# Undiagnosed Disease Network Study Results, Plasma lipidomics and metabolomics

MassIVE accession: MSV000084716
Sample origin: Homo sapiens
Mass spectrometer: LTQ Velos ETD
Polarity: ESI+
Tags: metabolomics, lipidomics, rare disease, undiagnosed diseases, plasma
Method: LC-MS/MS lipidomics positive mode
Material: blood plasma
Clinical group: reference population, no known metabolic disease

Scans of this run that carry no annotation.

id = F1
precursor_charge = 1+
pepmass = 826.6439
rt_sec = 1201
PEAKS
- 605.592 (8);
- 561.699 (9);
- 532.688 (7);
- 522.972 (7);
- 490.774 (7);
- 444.789 (8);
- 310.154 (8);
- 308.779 (7);
- 302.373 (7);
- 274.091 (6);
- 264.707 (9);
- 249.073 (7);
- 233.010 (7);
- 228.963 (7);
- 208.000 (15);
- 188.888 (6);
- 184.074 (100);
- 175.178 (6);
- 167.979 (13)
END

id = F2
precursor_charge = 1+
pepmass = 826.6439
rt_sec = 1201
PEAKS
- 820.871 (6);
- 809.759 (22);
- 808.709 (30);
- 806.769 (8);
- 797.537 (8);
- 796.636 (5);
- 795.912 (16);
- 794.835 (29);
- 791.651 (5);
- 773.948 (6);
- 768.726 (69);
- 767.726 (100);
- 766.934 (28);
- 745.550 (5);
- 739.634 (12);
- 683.675 (7);
- 681.640 (6);
- 651.214 (11);
- 649.840 (5);
- 643.697 (16);
- 641.772 (28);
- 572.547 (6);
- 565.979 (5);
- 546.367 (6);
- 539.609 (5);
- 525.513 (6);
- 520.467 (34);
- 507.734 (5);
- 491.531 (6);
- 490.547 (18);
- 481.491 (5);
- 464.533 (18);
- 463.458 (8);
- 440.380 (6);
- 380.136 (4);
- 184.080 (25)
END

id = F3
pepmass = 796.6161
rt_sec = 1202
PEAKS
- 737.552 (7);
- 736.586 (24);
- 612.588 (5);
- 184.994 (15);
- 184.099 (100)
END

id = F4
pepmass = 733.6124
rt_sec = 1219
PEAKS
- 715.724 (16);
- 186.085 (13);
- 185.078 (28);
- 184.073 (100)
END

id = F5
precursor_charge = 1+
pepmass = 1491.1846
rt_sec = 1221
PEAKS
- 943.646 (100);
- 774.654 (9);
- 760.625 (76);
- 731.629 (51)
END

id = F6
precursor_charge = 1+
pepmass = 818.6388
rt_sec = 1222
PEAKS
- 760.625 (100);
- 759.571 (13);
- 689.778 (4);
- 184.017 (22)
END

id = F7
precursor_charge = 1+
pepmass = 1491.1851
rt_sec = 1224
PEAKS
- 945.701 (64);
- 944.677 (100);
- 943.649 (36);
- 775.644 (8);
- 774.648 (5);
- 762.601 (35);
- 761.613 (67);
- 760.587 (42);
- 733.701 (21);
- 732.629 (47);
- 731.625 (36)
END

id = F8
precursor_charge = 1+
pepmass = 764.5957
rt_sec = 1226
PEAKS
- 187.081 (12);
- 186.078 (47);
- 185.077 (44);
- 184.074 (100)
END

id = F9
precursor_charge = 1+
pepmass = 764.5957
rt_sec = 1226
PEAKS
- 735.593 (6);
- 636.941 (16);
- 577.505 (5);
- 187.047 (13);
- 186.060 (56);
- 185.028 (55);
- 184.034 (100)
END

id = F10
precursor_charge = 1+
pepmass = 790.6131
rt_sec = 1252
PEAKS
- 187.081 (8);
- 186.078 (42);
- 185.077 (42);
- 184.074 (100)
END

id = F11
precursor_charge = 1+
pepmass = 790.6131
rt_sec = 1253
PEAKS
- 187.100 (7);
- 186.082 (34);
- 185.064 (43);
- 184.068 (100)
END

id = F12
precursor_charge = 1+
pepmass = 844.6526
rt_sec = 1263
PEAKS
- 786.731 (100);
- 785.691 (17);
- 659.826 (17)
END

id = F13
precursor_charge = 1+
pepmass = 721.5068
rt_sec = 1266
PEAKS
- 656.281 (4);
- 502.533 (4);
- 446.487 (5);
- 367.804 (5);
- 280.301 (11);
- 259.287 (6);
- 185.077 (15);
- 184.074 (100)
END

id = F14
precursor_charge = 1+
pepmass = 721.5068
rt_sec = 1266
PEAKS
- 704.648 (17);
- 703.804 (8);
- 678.678 (6);
- 675.775 (6);
- 663.543 (23);
- 661.616 (14);
- 641.952 (5);
- 610.689 (5);
- 609.126 (5);
- 597.624 (37);
- 596.841 (15);
- 580.988 (6);
- 575.432 (4);
- 573.349 (4);
- 533.569 (7);
- 479.445 (5);
- 478.453 (4);
- 465.259 (4);
- 447.490 (4);
- 443.390 (5);
- 415.164 (6);
- 381.365 (5);
- 269.296 (14);
- 213.180 (6);
- 191.167 (9);
- 186.107 (12);
- 185.076 (17);
- 184.120 (100);
- 166.037 (6)
END

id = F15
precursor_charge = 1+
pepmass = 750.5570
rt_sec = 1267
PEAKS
- 387.290 (5);
- 186.078 (9);
- 185.077 (24);
- 184.074 (100);
- 146.982 (8)
END

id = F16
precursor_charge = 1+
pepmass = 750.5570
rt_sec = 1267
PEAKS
- 732.653 (7);
- 663.540 (7);
- 651.617 (6);
- 626.601 (52);
- 625.612 (74);
- 392.393 (16);
- 390.312 (9);
- 387.316 (8);
- 364.294 (17);
- 359.366 (4);
- 185.063 (17);
- 184.059 (100)
END

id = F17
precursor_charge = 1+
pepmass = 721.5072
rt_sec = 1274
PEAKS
- 186.078 (14);
- 185.077 (24);
- 184.074 (100)
END

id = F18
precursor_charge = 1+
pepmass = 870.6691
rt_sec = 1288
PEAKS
- 812.656 (100);
- 811.693 (13)
END

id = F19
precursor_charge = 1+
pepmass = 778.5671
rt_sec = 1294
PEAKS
- 760.657 (45);
- 759.656 (26);
- 748.954 (6);
- 653.629 (5);
- 637.601 (6);
- 418.314 (7);
- 394.296 (37);
- 393.310 (100);
- 392.313 (90);
- 390.319 (87);
- 389.374 (31);
- 387.291 (18);
- 386.288 (34);
- 385.295 (23)
END

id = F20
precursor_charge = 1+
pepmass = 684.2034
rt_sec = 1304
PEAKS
- 475.005 (8);
- 429.090 (42);
- 418.997 (6);
- 400.986 (16);
- 359.029 (87);
- 355.071 (70);
- 341.019 (100);
- 299.063 (15);
- 285.010 (20);
- 281.052 (18);
- 267.000 (8);
- 266.285 (15);
- 239.095 (17);
- 225.044 (31);
- 223.064 (7);
- 221.085 (47);
- 207.033 (8);
- 167.056 (5);
- 149.045 (32);
- 147.066 (6)
END

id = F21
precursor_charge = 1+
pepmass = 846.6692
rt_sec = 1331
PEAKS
- 837.282 (5);
- 829.737 (5);
- 828.832 (5);
- 816.927 (6);
- 816.316 (10);
- 807.748 (9);
- 788.719 (100);
- 787.665 (57);
- 786.649 (8);
- 661.696 (42)
END

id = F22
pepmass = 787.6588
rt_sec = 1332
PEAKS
- 769.790 (15);
- 768.753 (6);
- 186.037 (8);
- 185.061 (20);
- 184.044 (100)
END

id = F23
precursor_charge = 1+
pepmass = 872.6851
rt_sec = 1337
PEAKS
- 813.580 (4);
- 667.582 (4);
- 650.593 (5);
- 309.280 (15);
- 184.074 (100);
- 146.982 (7)
END

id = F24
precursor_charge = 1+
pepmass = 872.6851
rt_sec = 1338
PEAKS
- 855.663 (21);
- 854.774 (11);
- 853.858 (5);
- 843.460 (6);
- 842.393 (40);
- 841.040 (6);
- 834.769 (5);
- 833.778 (15);
- 814.741 (100);
- 813.646 (98);
- 812.682 (25);
- 807.817 (4);
- 689.672 (9);
- 687.651 (21);
- 309.265 (12);
- 184.046 (10)
END

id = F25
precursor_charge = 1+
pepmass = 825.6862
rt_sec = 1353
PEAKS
- 825.693 (5);
- 807.771 (21);
- 766.662 (22);
- 765.693 (16);
- 184.070 (100)
END

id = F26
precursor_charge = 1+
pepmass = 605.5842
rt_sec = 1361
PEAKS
- 588.556 (100);
- 570.586 (84);
- 569.602 (5);
- 346.375 (57);
- 299.272 (73)
END

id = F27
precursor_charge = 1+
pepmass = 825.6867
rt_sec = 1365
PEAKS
- 807.731 (24);
- 766.626 (26);
- 765.665 (8);
- 184.086 (100)
END

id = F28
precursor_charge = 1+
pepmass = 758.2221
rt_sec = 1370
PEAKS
- 598.594 (4);
- 429.090 (5);
- 415.038 (18);
- 359.029 (16);
- 355.071 (13);
- 344.977 (5);
- 341.018 (19);
- 299.062 (22);
- 285.010 (4);
- 281.052 (29);
- 239.095 (5);
- 225.043 (9);
- 221.085 (15);
- 184.074 (100);
- 149.045 (19);
- 147.066 (4)
END

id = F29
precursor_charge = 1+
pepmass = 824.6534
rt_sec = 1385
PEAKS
- 824.659 (51);
- 795.345 (9);
- 765.622 (42);
- 764.643 (61);
- 184.000 (100)
END

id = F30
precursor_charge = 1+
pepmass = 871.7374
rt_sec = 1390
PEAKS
- 853.818 (9);
- 813.773 (16);
- 812.805 (34);
- 812.062 (16);
- 748.626 (4);
- 689.642 (8);
- 688.652 (100);
- 687.719 (19);
- 633.583 (9)
END

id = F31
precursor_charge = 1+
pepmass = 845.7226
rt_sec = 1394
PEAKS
- 613.615 (5);
- 612.608 (10);
- 521.833 (6);
- 521.331 (10);
- 264.268 (5);
- 186.078 (8);
- 185.077 (13);
- 184.074 (100);
- 104.107 (6)
END

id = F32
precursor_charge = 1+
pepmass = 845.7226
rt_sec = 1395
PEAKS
- 837.329 (30);
- 836.575 (100);
- 827.843 (20);
- 826.369 (4);
- 816.786 (5);
- 816.082 (18);
- 813.807 (5);
- 810.746 (5);
- 809.873 (4);
- 807.886 (7);
- 807.013 (20);
- 786.776 (8);
- 754.754 (9);
- 754.077 (14);
- 662.654 (8);
- 631.779 (19);
- 630.705 (35);
- 613.836 (4);
- 607.584 (12);
- 589.621 (4);
- 531.111 (28);
- 530.254 (29);
- 521.998 (7);
- 520.937 (4);
- 184.099 (21)
END

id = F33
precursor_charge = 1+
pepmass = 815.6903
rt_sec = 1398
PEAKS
- 797.775 (29);
- 186.065 (12);
- 185.067 (30);
- 184.061 (100)
END

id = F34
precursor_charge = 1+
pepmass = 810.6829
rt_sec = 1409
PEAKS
- 752.589 (18);
- 751.581 (17);
- 628.595 (31);
- 627.589 (41);
- 626.582 (7);
- 185.077 (10);
- 184.074 (100);
- 146.982 (13)
END

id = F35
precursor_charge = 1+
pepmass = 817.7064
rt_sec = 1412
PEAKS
- 799.830 (15);
- 186.078 (11);
- 185.085 (27);
- 184.071 (100)
END

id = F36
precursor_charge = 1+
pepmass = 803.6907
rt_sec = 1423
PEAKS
- 785.747 (7);
- 784.715 (19);
- 185.025 (16);
- 184.082 (100)
END

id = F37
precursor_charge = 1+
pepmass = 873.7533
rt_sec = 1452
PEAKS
- 781.763 (6);
- 654.622 (9);
- 635.391 (13);
- 567.901 (6);
- 450.769 (6);
- 439.117 (6);
- 309.227 (6);
- 273.955 (6);
- 271.037 (5);
- 185.078 (11);
- 184.074 (100);
- 162.101 (6);
- 130.146 (6);
- 95.057 (6)
END

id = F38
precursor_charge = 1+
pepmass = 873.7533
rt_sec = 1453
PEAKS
- 864.474 (7);
- 859.945 (6);
- 856.638 (30);
- 855.717 (100);
- 855.066 (14);
- 845.441 (13);
- 839.920 (10);
- 838.918 (27);
- 837.887 (77);
- 830.702 (5);
- 829.111 (9);
- 815.883 (9);
- 814.887 (29);
- 813.935 (21);
- 797.937 (6);
- 790.426 (7);
- 770.789 (9);
- 749.864 (7);
- 743.724 (6);
- 731.347 (5);
- 719.974 (6);
- 711.907 (7);
- 705.456 (14);
- 690.352 (67);
- 672.611 (8);
- 635.486 (67);
- 634.490 (20);
- 633.683 (5);
- 600.692 (6);
- 599.416 (16);
- 590.616 (11);
- 575.504 (7);
- 526.469 (7);
- 483.323 (7);
- 311.294 (5);
- 184.158 (9)
END

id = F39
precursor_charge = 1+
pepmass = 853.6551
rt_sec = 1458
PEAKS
- 794.583 (54);
- 670.588 (8);
- 614.625 (5);
- 184.074 (40);
- 162.956 (100)
END

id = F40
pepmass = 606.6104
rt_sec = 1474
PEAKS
- 606.615 (15);
- 588.606 (18);
- 587.597 (13);
- 340.358 (7);
- 283.283 (22);
- 282.280 (23);
- 266.282 (12);
- 265.272 (100);
- 264.269 (98);
- 255.252 (5);
- 254.249 (7);
- 253.273 (10);
- 252.270 (11);
- 251.257 (5);
- 250.253 (5);
- 237.241 (27);
- 236.238 (32)
END
